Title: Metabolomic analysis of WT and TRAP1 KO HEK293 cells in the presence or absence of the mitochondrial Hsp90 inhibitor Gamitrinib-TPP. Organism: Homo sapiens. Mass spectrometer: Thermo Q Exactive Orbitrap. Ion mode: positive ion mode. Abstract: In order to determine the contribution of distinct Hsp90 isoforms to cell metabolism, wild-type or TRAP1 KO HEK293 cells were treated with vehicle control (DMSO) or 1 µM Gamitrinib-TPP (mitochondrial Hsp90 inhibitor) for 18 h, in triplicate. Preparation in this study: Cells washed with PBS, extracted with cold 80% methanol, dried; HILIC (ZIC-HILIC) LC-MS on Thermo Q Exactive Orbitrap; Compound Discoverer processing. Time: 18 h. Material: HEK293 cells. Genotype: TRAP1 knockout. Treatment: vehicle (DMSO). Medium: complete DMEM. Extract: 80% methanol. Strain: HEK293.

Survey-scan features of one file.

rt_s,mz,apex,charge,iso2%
1305,125.096,1.6e5,-,-
1305,130.123,1.4e5,-,-
1305,91.073,1.3e5,-,-
1305,85.101,1.2e5,-,-
1305,95.085,1.2e5,-,-
1305,123.117,9.4e4,-,-
1305,129.055,9.3e4,-,-
1305,79.029,9.0e4,-,-
1305,131.070,8.2e4,-,-
1305,185.165,7.0e4,-,-
1305,185.190,6.0e4,-,-
1305,225.067,5.1e4,-,-
1305,156.102,4.8e4,-,-
1309,147.077,1.9e5,-,-
1309,190.109,1.7e5,-,-
1309,141.102,1.2e5,-,-
1309,250.191,1.0e5,-,-
1309,211.132,8.7e4,-,-
1309,169.072,8.0e4,-,-
1309,180.100,4.4e4,-,-
1309,78.046,3.4e4,-,-
1310,143.107,2.6e5,-,-
1310,115.050,2.2e5,-,-
1310,120.056,2.0e5,-,-
1310,150.079,2.0e5,-,-
1310,108.056,1.6e5,-,-
1709,84.081,7.1e4,-,-
1709,87.080,4.4e4,-,-
1709,101.096,3.2e4,-,-
